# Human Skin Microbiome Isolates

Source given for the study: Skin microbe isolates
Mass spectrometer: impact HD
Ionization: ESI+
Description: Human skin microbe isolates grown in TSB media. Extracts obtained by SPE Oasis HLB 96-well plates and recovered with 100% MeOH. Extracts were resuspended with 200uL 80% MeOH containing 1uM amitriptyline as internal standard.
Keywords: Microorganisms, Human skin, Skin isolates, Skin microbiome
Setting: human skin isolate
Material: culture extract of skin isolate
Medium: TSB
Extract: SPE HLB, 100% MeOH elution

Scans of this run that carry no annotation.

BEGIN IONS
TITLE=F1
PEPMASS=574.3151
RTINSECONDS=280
105.004 100
106.010 8
119.058 9
134.035 10
143.047 9
145.075 8
157.078 12
159.094 12
162.032 14
169.078 7
171.095 7
173.110 9
183.096 14
185.113 9
195.096 6
197.113 12
199.129 7
209.115 10
211.129 7
225.111 6
228.087 9
244.081 8
END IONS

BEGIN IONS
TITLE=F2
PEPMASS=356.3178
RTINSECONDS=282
81.037 1
83.053 2
85.069 1
95.054 2
97.071 2
109.071 1
111.088 1
121.073 1
123.090 1
135.091 1
149.108 1
279.253 4
293.283 1
296.282 16
297.286 3
314.294 8
315.297 2
321.282 3
322.288 1
338.305 2
354.155 1
356.318 100
END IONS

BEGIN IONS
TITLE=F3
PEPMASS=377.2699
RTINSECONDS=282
86.028 48
104.041 5
148.990 5
153.078 32
154.062 100
155.065 11
171.091 25
172.075 37
173.078 6
189.104 8
211.060 6
238.139 5
239.123 24
256.150 13
257.135 13
274.162 5
324.184 11
341.208 4
358.187 19
359.187 4
359.218 5
375.191 48
END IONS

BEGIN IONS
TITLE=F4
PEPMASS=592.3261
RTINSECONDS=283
105.004 100
107.055 33
131.060 23
133.075 25
143.048 32
145.077 35
149.072 26
157.077 59
159.094 53
162.033 32
171.094 55
173.111 27
180.045 50
183.097 80
185.111 46
195.097 24
197.114 41
199.128 33
209.114 29
237.146 30
341.202 26
413.262 29
END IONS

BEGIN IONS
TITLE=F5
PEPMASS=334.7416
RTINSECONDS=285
86.028 50
87.012 3
87.030 4
95.055 2
104.040 3
153.078 26
154.062 100
155.066 9
171.090 18
172.075 35
173.079 4
189.104 5
238.138 3
239.122 14
240.126 3
256.152 5
257.134 9
274.163 3
324.181 5
END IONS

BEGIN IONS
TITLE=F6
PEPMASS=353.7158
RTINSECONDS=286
123.981 8
130.976 9
141.993 9
153.081 8
154.063 12
160.005 11
209.042 33
224.083 26
227.053 47
228.058 9
233.087 73
242.103 9
245.065 34
259.155 11
294.099 19
301.690 32
302.183 23
302.689 8
311.188 15
312.109 15
344.708 8
353.716 100
END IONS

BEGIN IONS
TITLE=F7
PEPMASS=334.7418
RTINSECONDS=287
86.028 47
87.012 3
87.032 2
95.055 2
104.041 3
153.079 27
154.063 100
155.066 10
171.092 17
172.075 35
173.078 5
189.103 5
238.139 3
239.123 18
240.128 2
256.151 5
257.135 11
274.163 5
324.180 7
333.194 4
END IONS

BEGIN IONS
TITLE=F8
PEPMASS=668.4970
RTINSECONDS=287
86.028 37
153.078 59
154.063 91
171.091 37
172.075 99
189.103 68
238.139 13
239.123 15
256.151 43
257.135 67
274.163 78
275.166 14
310.263 15
341.209 20
342.193 32
359.220 58
426.265 24
427.251 18
480.375 21
565.430 12
650.487 15
668.498 100
END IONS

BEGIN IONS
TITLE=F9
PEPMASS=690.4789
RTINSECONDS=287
155.059 1
296.145 1
381.204 1
502.359 1
690.479 100
END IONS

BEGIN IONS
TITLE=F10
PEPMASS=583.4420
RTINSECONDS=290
86.028 32
153.079 40
154.063 64
155.065 7
171.091 21
172.075 100
173.079 9
189.103 50
190.106 7
239.124 9
256.150 16
257.135 47
258.139 6
274.162 40
275.164 6
310.263 6
341.209 17
342.194 12
359.221 5
480.375 7
565.429 8
583.440 38
END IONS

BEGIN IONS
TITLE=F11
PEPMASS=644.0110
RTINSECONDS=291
102.026 6
129.077 11
148.988 6
181.075 5
183.128 8
185.071 6
226.100 7
298.089 9
474.260 16
508.283 6
526.292 6
534.293 8
540.307 91
541.305 29
566.322 100
567.329 21
568.337 6
614.315 7
628.328 13
641.370 5
642.394 8
644.012 25
END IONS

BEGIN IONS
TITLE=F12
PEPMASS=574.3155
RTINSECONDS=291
86.063 5
105.004 100
106.008 9
131.061 5
134.034 10
143.046 13
147.094 6
157.079 11
159.092 10
161.109 6
162.033 9
169.079 7
171.095 6
173.111 10
183.095 13
185.110 7
195.096 8
197.113 10
199.093 5
211.129 6
243.123 5
244.081 6
END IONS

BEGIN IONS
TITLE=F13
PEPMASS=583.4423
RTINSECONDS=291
86.028 35
153.079 36
154.063 57
155.065 7
171.091 20
172.075 100
173.078 10
189.103 40
239.124 7
256.150 16
257.135 41
258.137 7
274.163 37
275.164 5
310.262 7
323.197 4
341.208 15
342.196 10
359.219 4
480.374 6
565.430 5
583.442 30
END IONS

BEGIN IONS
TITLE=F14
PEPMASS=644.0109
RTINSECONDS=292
70.030 12
110.043 4
127.060 6
129.073 4
155.057 10
226.034 7
298.093 8
437.193 5
474.251 11
475.262 6
534.291 15
535.303 5
540.307 83
541.316 17
542.309 5
552.305 5
566.322 100
567.323 30
614.314 6
628.325 24
629.320 5
644.010 17
END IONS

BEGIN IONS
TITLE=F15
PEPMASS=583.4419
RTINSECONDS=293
86.027 34
104.040 6
153.078 39
154.063 55
155.066 4
171.090 17
172.075 100
173.077 11
189.103 38
190.107 6
239.124 5
256.151 14
257.136 32
258.137 7
274.162 34
275.165 4
310.263 6
341.210 19
342.192 9
480.369 4
565.433 6
583.439 26
END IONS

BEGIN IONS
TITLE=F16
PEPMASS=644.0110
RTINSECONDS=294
86.029 3
120.052 4
129.073 4
171.051 6
226.031 5
235.096 4
298.094 9
341.200 4
352.135 5
474.263 7
508.274 6
534.293 11
540.305 62
541.307 17
552.301 4
566.322 100
567.323 16
568.333 8
628.323 20
629.330 4
641.391 5
644.009 20
END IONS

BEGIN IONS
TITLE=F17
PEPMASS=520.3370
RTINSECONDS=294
86.064 6
104.077 18
124.973 5
126.028 4
138.030 10
168.045 3
184.053 100
185.056 7
186.032 9
186.056 3
258.096 9
283.150 4
285.169 5
286.091 4
286.171 3
337.265 3
339.278 5
502.330 4
517.302 4
517.345 3
518.281 4
520.331 13
END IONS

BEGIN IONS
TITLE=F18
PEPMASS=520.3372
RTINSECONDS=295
86.064 6
104.077 20
105.081 3
124.974 8
126.027 5
138.029 6
144.041 3
168.044 3
184.053 100
185.057 7
186.032 13
204.069 3
258.094 13
283.154 3
285.171 7
286.092 3
286.172 4
335.176 2
339.279 3
517.315 7
517.370 3
518.290 2
END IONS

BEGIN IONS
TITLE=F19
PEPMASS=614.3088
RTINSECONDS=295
86.064 9
102.025 5
129.077 9
171.053 5
202.028 100
203.033 8
256.079 10
311.179 5
318.229 5
347.220 19
348.232 7
373.246 20
435.247 5
460.236 12
526.290 100
527.203 6
527.294 49
528.300 8
552.304 68
553.308 34
554.316 8
614.306 27
END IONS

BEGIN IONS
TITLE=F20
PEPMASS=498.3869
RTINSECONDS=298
86.027 27
87.012 3
104.041 3
153.079 22
154.063 34
171.091 9
172.075 100
173.078 12
184.053 7
189.103 25
190.104 3
238.138 3
239.122 3
256.150 20
257.134 16
258.140 2
495.302 2
498.385 8
END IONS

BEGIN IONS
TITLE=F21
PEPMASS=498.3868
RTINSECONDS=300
86.028 30
104.078 21
120.054 4
130.976 4
153.079 23
154.062 31
155.067 6
171.043 8
171.090 9
172.075 100
173.078 9
184.052 74
185.054 4
189.103 29
256.149 20
257.135 20
274.160 4
419.168 5
475.203 6
495.293 5
496.334 8
498.382 5
END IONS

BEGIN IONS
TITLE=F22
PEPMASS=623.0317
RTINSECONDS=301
125.964 4
269.921 4
287.935 6
289.931 9
290.916 5
329.948 5
331.944 11
333.940 4
351.951 8
353.949 5
393.964 24
395.959 4
413.972 13
415.966 13
455.983 19
457.981 7
475.989 23
477.985 39
540.004 100
541.007 8
558.016 30
623.032 87
END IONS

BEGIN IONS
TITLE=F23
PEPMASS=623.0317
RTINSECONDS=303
269.923 4
289.931 8
290.914 5
329.948 5
331.944 11
333.939 4
351.951 11
353.947 6
373.957 5
393.964 23
395.960 6
413.970 17
415.966 15
455.982 20
457.979 7
475.990 23
477.985 38
478.982 4
540.005 100
541.007 10
558.015 36
623.031 94
END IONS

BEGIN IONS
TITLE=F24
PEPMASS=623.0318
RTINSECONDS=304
125.965 5
269.922 4
289.931 7
291.927 4
309.941 4
329.948 4
331.943 12
351.951 10
353.946 5
393.963 24
395.958 5
413.970 18
415.967 15
455.982 20
457.978 7
475.989 21
477.985 37
478.983 5
540.004 100
541.007 11
558.016 33
623.032 92
END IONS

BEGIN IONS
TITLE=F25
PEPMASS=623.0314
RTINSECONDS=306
125.964 5
269.922 4
287.934 5
289.931 6
290.913 5
331.943 15
351.951 9
353.945 5
373.957 5
393.963 24
395.959 5
413.970 15
415.967 14
455.982 23
457.979 7
475.989 24
477.986 40
540.004 100
541.006 9
558.014 34
620.384 5
623.032 89
END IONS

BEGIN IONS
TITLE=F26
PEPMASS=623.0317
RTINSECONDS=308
269.923 5
289.932 7
291.924 5
329.947 4
331.943 12
333.940 5
351.951 8
353.947 5
373.955 5
393.964 22
395.959 6
413.969 12
415.967 14
455.982 20
457.977 6
475.990 23
477.986 42
540.003 100
541.003 9
558.015 34
620.380 4
623.031 95
END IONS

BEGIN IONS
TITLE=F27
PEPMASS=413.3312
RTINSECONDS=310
84.046 5
86.028 58
109.073 6
129.078 6
130.027 4
130.976 7
132.075 18
148.988 6
154.062 23
171.040 4
171.092 56
172.075 100
173.081 13
189.101 10
234.120 5
313.260 6
410.316 15
411.315 10
END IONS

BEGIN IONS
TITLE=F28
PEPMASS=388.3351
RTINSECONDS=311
88.044 5
114.062 10
115.008 2
130.977 3
132.076 65
133.079 4
150.088 7
283.251 100
284.255 17
388.334 16
END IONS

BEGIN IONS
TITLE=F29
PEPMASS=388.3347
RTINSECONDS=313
84.048 4
88.044 6
114.064 11
119.059 3
130.973 7
132.076 85
133.081 4
148.994 3
150.088 10
176.985 4
225.024 3
283.250 100
284.252 20
386.172 3
388.333 18
END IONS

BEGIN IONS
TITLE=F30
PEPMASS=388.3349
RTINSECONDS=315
70.029 3
88.043 6
114.064 8
132.076 79
133.080 8
136.048 3
148.988 9
150.088 11
171.043 3
191.002 5
283.250 100
284.255 28
388.332 11
END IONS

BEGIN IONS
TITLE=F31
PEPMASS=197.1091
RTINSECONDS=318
70.030 33
72.046 18
98.029 54
100.043 7
112.083 7
113.043 6
121.045 5
123.064 7
124.084 40
127.061 8
137.048 6
141.112 20
149.084 11
153.040 12
154.050 100
169.112 37
197.109 41
END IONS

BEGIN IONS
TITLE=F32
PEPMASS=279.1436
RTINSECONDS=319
84.046 5
93.005 5
105.041 6
117.041 11
119.058 6
121.003 12
130.974 11
147.094 8
148.999 100
150.002 6
165.068 6
179.063 7
191.067 7
205.023 6
205.057 7
218.093 9
END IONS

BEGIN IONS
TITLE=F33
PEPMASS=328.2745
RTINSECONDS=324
68.999 6
81.038 8
83.053 3
86.028 100
87.012 28
94.984 5
95.054 5
104.040 23
109.072 7
130.977 4
326.169 3
END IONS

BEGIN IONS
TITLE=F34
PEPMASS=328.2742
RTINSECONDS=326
85.071 9
86.027 100
87.014 19
87.032 5
91.025 5
95.054 10
104.041 15
113.033 7
310.300 7
END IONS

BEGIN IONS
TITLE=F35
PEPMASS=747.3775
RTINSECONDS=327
189.076 2
195.064 3
211.059 4
263.119 1
310.088 1
323.192 1
353.153 2
360.187 1
372.162 1
478.212 1
489.278 2
518.266 1
520.300 1
537.302 3
538.309 2
568.284 3
674.309 1
691.305 2
692.321 1
730.374 3
731.393 2
747.377 100
END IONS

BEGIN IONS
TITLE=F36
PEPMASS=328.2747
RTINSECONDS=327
69.033 5
86.028 100
87.013 14
87.030 8
104.042 12
END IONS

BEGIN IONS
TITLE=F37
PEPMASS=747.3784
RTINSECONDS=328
195.063 3
211.061 4
263.124 3
517.272 2
520.313 2
541.235 2
583.267 2
584.251 2
691.313 3
730.367 2
747.378 100
END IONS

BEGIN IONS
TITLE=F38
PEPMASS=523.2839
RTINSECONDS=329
81.037 4
84.049 3
86.065 4
104.078 4
109.074 4
130.974 4
184.055 14
235.062 3
297.264 3
309.157 3
449.223 3
450.225 3
465.201 3
467.219 4
520.340 4
521.313 47
523.285 100
END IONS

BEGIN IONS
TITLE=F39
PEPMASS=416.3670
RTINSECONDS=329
283.248 14
284.256 3
297.267 100
298.271 29
299.268 3
325.232 2
416.367 11
END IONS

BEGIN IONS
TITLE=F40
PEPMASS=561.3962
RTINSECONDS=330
559.142 11
559.341 3
561.395 100
END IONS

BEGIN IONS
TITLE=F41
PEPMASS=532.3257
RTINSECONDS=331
86.064 2
102.062 12
129.075 3
136.053 2
222.022 3
311.282 100
312.288 32
313.293 3
404.194 3
408.341 7
421.227 5
437.193 2
529.344 12
530.351 4
532.326 23
END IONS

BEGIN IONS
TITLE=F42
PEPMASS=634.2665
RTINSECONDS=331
142.914 7
204.011 14
311.283 100
312.286 16
368.348 15
369.348 4
510.279 38
511.280 9
632.389 2
634.266 22
END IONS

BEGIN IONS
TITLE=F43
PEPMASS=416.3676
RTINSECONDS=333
95.053 3
119.057 3
120.051 3
205.020 3
283.249 100
284.255 24
285.255 2
297.267 90
298.272 12
416.366 9
END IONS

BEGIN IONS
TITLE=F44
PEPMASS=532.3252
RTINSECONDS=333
311.282 100
312.286 39
321.230 13
421.223 21
529.352 47
530.353 21
END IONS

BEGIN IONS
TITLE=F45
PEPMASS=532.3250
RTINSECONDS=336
102.060 7
167.002 5
311.282 100
312.287 26
313.289 5
373.220 4
529.344 17
530.362 4
532.326 19
END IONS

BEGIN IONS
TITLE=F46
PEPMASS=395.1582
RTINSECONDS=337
148.985 3
395.158 100
END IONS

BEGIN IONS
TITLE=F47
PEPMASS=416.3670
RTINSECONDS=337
70.030 3
88.044 5
114.063 9
132.076 73
133.080 6
150.089 3
283.250 6
284.254 3
311.283 100
312.286 32
416.368 23
END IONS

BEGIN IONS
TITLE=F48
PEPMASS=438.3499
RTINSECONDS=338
132.075 36
133.079 5
229.139 4
395.159 100
396.161 25
397.157 9
398.236 2
413.169 5
438.349 70
END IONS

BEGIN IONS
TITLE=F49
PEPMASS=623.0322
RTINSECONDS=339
125.964 4
287.935 5
289.930 7
331.944 12
351.950 8
353.948 4
393.964 22
395.959 5
413.973 12
415.966 13
455.984 17
457.980 7
475.990 19
477.985 37
540.004 98
541.006 10
558.016 29
623.032 100
END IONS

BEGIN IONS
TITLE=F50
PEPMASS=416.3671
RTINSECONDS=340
88.044 4
114.063 9
132.076 92
133.080 7
150.089 7
283.252 4
297.271 3
311.284 100
312.288 32
416.367 19
END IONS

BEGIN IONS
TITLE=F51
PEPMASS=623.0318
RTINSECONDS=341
125.965 4
287.933 4
289.930 9
331.944 11
333.940 5
351.951 10
353.950 4
373.957 5
393.964 23
395.960 4
413.971 17
415.967 16
455.984 18
457.978 6
475.989 23
477.986 39
540.004 100
541.008 10
558.016 35
619.440 7
620.442 10
623.033 99
END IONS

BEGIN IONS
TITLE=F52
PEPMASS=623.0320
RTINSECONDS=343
125.965 5
287.935 4
289.931 6
291.925 4
329.948 5
331.943 11
351.952 9
393.964 23
395.959 4
413.972 13
415.966 12
455.982 19
457.979 6
475.989 25
477.985 36
478.985 5
540.004 100
541.006 10
558.015 33
619.438 14
620.442 16
623.032 96
END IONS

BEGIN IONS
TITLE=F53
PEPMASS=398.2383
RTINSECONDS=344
156.061 2
169.077 2
340.348 2
396.226 5
398.239 100
END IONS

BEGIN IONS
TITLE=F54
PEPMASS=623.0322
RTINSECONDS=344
125.964 4
289.931 5
290.916 4
311.938 4
329.949 4
331.944 12
351.951 11
353.948 5
393.963 20
395.961 4
413.972 14
415.965 14
455.983 19
457.979 4
475.990 22
477.986 36
540.004 100
541.008 10
558.016 31
619.439 9
620.443 10
623.032 99
END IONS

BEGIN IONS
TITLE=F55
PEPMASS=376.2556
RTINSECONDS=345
86.028 18
91.022 3
104.021 4
115.025 5
117.042 22
119.058 68
120.060 18
131.058 7
132.063 4
133.006 5
145.076 100
146.081 18
150.034 5
157.078 6
159.094 42
185.114 5
197.100 3
204.153 3
289.182 4
326.260 3
358.184 3
376.253 9
END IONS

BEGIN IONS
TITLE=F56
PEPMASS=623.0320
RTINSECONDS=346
287.935 5
289.932 6
290.915 5
311.939 4
331.943 9
333.939 4
351.952 9
353.947 5
393.962 19
413.970 13
415.966 13
455.983 19
457.979 5
475.990 18
477.985 35
478.983 5
540.004 96
541.004 8
558.014 32
619.440 6
620.443 7
623.032 100
END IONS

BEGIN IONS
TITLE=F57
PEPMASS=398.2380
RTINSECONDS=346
159.094 8
174.994 5
197.113 5
242.134 6
283.251 7
398.238 100
END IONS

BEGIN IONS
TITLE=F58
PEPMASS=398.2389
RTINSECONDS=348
87.010 6
145.076 7
171.093 7
311.282 15
312.286 11
398.240 100
END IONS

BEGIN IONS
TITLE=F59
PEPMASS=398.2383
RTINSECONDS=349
159.093 10
242.137 6
311.286 29
312.288 8
398.239 100
END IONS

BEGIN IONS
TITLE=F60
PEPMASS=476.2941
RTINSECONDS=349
105.004 1
194.093 1
195.062 1
251.033 5
299.054 1
307.100 4
346.156 1
363.162 5
364.165 2
418.214 2
420.230 6
421.233 1
474.279 21
476.294 100
END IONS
